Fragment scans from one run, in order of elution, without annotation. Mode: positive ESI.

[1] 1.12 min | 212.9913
180.0695;0.06 177.0061;0.07 176.0080;0.24 172.1026;0.06 147.0053;0.07 146.0060;0.57 137.9991;0.15 137.0008;1.00 125.0084;0.07 116.0039;0.40 107.9973;0.07 107.0779;0.06 107.0000;0.28 97.9942;0.34

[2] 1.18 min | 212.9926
194.9987;0.08 179.0616;0.07 176.0080;0.42 162.9720;0.06 150.9515;0.07 148.0050;0.07 146.0071;0.58 138.0003;0.13 137.0013;1.00 134.9779;0.07 116.0043;0.14 107.9964;0.07 106.9987;0.18 97.9934;0.20

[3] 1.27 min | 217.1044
217.1030;0.10 178.9491;0.07 176.9506;0.06 176.0088;0.23 148.0028;0.10 147.0043;0.17 146.0070;0.71 140.9994;0.05 138.9977;0.05 137.9987;0.18 137.0014;1.00 116.0049;0.15 106.9989;0.24 97.9936;0.26

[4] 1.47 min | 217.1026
200.9997;0.10 177.0062;0.16 159.0050;0.10 147.0024;0.20 146.0064;0.45 139.0015;0.11 138.0002;0.18 137.0005;1.00 125.0039;0.09 120.0084;0.10 118.0024;0.10 116.0047;0.18 106.9978;0.20 97.9934;0.19

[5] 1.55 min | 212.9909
176.0073;0.33 174.0663;0.08 147.0063;0.28 146.0064;0.66 141.1070;0.10 138.0003;0.16 137.0010;1.00 132.0448;0.07 119.0142;0.07 116.0054;0.13 111.0453;0.09 106.9972;0.16 97.9947;0.25 89.9770;0.08

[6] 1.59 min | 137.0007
136.9981;0.06 130.9973;0.07 129.0186;0.08 125.0139;0.09 121.0376;0.07 116.0054;0.64 109.0093;0.08 108.9914;0.06 107.9959;0.11 106.9996;0.96 106.8516;0.06 99.9928;0.06 98.9899;0.08 97.9937;1.00

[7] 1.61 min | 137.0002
134.9768;0.06 131.0087;0.08 129.0119;0.08 123.9959;0.08 120.9709;0.06 116.9779;0.07 116.0042;0.58 114.9847;0.07 107.9846;0.09 106.9999;1.00 101.0131;0.11 100.9991;0.06 98.9911;0.08 97.9936;0.50

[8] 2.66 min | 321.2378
321.2391;1.00 301.2113;0.05 299.8960;0.05 279.2298;0.06 244.9745;0.07 242.9849;0.18 240.9873;0.62 219.1793;0.10 182.0537;0.05 180.9839;0.16 166.9707;0.06 164.9691;0.05 163.9717;0.07 162.9733;0.50

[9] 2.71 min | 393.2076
393.2107;1.00 391.1416;0.11 320.0294;0.08 275.9790;0.13 267.1541;0.11 233.0573;0.09 228.9136;0.09 197.0101;0.10 188.9189;0.09 167.0338;0.10 149.0599;0.09 149.0258;0.08 119.0163;0.09 104.0578;0.09

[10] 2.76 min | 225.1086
225.1102;1.00 207.0999;0.28 196.0615;0.09 188.0882;0.09 186.1147;0.10 185.9437;0.09 183.1348;0.14 176.1255;0.08 176.0146;0.11 155.1217;0.08 146.9945;0.13 145.0178;0.09 136.9327;0.11 133.1031;0.09

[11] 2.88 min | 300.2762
300.2776;1.00 289.0573;0.04 283.1798;0.04 269.1714;0.04 257.2466;0.15 257.1848;0.05 235.1684;0.07 232.1407;0.04 219.0646;0.04 209.1786;0.04 147.0863;0.04 141.1486;0.04 140.1424;0.15 123.1286;0.04

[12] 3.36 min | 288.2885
288.2906;1.00 286.2625;0.10 273.2090;0.13 248.1176;0.08 242.2440;0.08 240.9524;0.09 203.0843;0.08 197.0940;0.08 192.0639;0.08 177.0857;0.09 176.0464;0.08 161.0518;0.09 135.1182;0.08 76.0195;0.08

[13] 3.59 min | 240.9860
210.1296;0.07 209.0866;0.07 203.1049;0.13 193.2020;0.07 191.0944;0.08 190.0614;0.07 180.9841;0.18 169.0746;0.07 164.9729;0.19 163.0509;0.07 162.9737;1.00 149.1329;0.06 119.0856;0.07 75.0388;0.07

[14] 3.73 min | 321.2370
319.1893;0.15 319.1529;0.25 302.1270;0.09 279.2079;0.09 275.0412;0.09 241.9897;0.10 240.9883;0.79 180.9823;0.31 167.1678;0.09 166.9637;0.18 165.9734;0.11 164.9687;0.17 162.9740;1.00 142.0591;0.11

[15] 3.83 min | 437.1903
437.1940;1.00 403.2252;0.08 399.6684;0.08 399.0957;0.07 382.3973;0.07 361.9248;0.12 339.3378;0.06 315.9060;0.08 286.0774;0.07 250.0981;0.06 238.9548;0.08 162.0636;0.07 135.1201;0.08 123.0050;0.06

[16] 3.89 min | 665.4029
665.4089;1.00 632.8347;0.06 619.7266;0.07 588.7342;0.07 453.1834;0.07 446.1128;0.06 437.1928;0.09 396.3966;0.07 311.2540;0.06 305.0740;0.07 226.9396;0.06 145.1041;0.07 135.0043;0.08 121.0966;0.08

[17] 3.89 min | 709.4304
709.4326;1.00 684.5909;0.09 587.8798;0.09 580.3046;0.08 438.1913;0.10 437.1984;0.25 434.9272;0.08 371.2177;0.08 322.1690;0.08 315.1529;0.09 242.9210;0.08 227.1405;0.08 205.0857;0.09 158.9648;0.09

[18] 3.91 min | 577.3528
577.3553;1.00 533.2288;0.06 513.7972;0.06 503.2823;0.07 499.1658;0.05 481.2332;0.07 381.1002;0.05 354.0739;0.05 331.1865;0.05 275.1202;0.05 224.9325;0.05 165.0976;0.05 138.9687;0.05 118.0392;0.06

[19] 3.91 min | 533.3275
533.3271;1.00 437.2213;0.09 433.0617;0.09 414.0101;0.10 393.1149;0.09 375.1954;0.10 337.1088;0.09 313.2058;0.09 267.1118;0.11 263.1359;0.09 221.0750;0.11 195.9418;0.11 165.0541;0.10 133.1057;0.11

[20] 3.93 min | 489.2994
489.3036;1.00 486.2981;0.07 419.1895;0.07 413.2901;0.06 368.1762;0.06 332.8840;0.06 329.1763;0.06 288.9223;0.06 287.6990;0.06 231.0840;0.06 199.0464;0.06 183.1162;0.06 177.0859;0.07 121.1011;0.07

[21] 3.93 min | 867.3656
766.7703;0.02 755.9964;0.03 533.2816;0.03 507.0536;0.03 455.1674;0.16 454.1706;0.23 453.2470;0.04 453.1667;1.00 438.2032;0.06 334.0433;0.02 320.9134;0.03 315.1957;0.03 231.0991;0.03 221.0990;0.03

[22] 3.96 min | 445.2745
445.2769;1.00 424.2573;0.07 405.1862;0.07 377.9858;0.08 345.1663;0.07 337.1385;0.08 332.0785;0.06 331.2340;0.07 306.9196;0.07 287.1581;0.08 205.0861;0.09 185.0983;0.07 181.0860;0.06 179.0748;0.07

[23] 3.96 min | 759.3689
756.6971;0.07 653.3654;0.06 644.9434;0.08 635.2562;0.06 539.1296;0.09 439.1970;0.14 438.1982;0.45 437.1934;1.00 427.0863;0.07 353.0753;0.06 341.2178;0.08 272.1413;0.07 226.9550;0.07 191.1386;0.06

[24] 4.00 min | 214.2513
214.2522;1.00 195.0317;0.07 192.9805;0.08 189.1249;0.10 177.1252;0.20 158.1127;0.08 135.0505;0.19 134.9742;0.07 130.0126;0.08 125.9836;0.14 113.0591;0.09 107.0057;0.11 101.0048;0.14 93.0726;0.12

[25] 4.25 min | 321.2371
321.2392;1.00 319.2230;0.11 302.2204;0.09 297.6777;0.09 285.9429;0.10 279.2309;0.26 277.2184;0.10 261.9398;0.09 251.1789;0.10 240.9867;0.40 225.1805;0.09 180.9815;0.12 162.9724;0.48 99.0782;0.11

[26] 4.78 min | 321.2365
321.2391;1.00 319.2234;0.14 292.2198;0.08 290.0975;0.09 287.1259;0.07 280.1311;0.07 271.9413;0.08 259.9630;0.07 201.0704;0.07 167.9975;0.08 160.1316;0.08 135.9080;0.08 97.0641;0.08 82.8705;0.07

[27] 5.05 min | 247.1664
247.1693;1.00 245.1021;0.14 189.1272;0.08 188.9877;0.09 180.9790;0.09 178.1681;0.08 162.9696;0.16 161.1329;0.08 157.1038;0.09 150.0971;0.08 134.9861;0.09 123.0803;0.08 121.0508;0.09 105.0695;0.08

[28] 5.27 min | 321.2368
321.2396;1.00 319.3047;0.10 319.2180;0.12 319.1562;0.07 312.1196;0.08 261.1295;0.09 252.9110;0.07 242.1440;0.07 215.9600;0.07 180.9850;0.08 168.0881;0.07 162.9755;0.18 152.1647;0.08 123.1202;0.07

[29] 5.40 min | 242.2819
242.2848;1.00 205.1944;0.07 203.1016;0.10 198.1322;0.07 192.1028;0.07 181.9171;0.06 170.0128;0.06 165.0237;0.07 165.0056;0.08 162.9744;0.19 156.0479;0.07 153.8999;0.07 144.9893;0.07 99.9279;0.07

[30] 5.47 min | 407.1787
405.2698;0.82 393.0647;0.65 385.1780;0.68 385.0531;0.71 384.7563;0.74 371.0463;1.00 368.2417;0.68 345.9991;0.78 330.1740;0.67 292.8973;0.60 285.0087;0.72 223.0983;0.65 217.8738;0.64 216.0330;0.85

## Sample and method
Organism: Cyanobacteria
Acquired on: maXis
Preparation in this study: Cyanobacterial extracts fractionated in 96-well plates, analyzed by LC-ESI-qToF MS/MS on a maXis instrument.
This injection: method: LC-ESI-qToF MS/MS, maXis
Study: Cyanobacteria
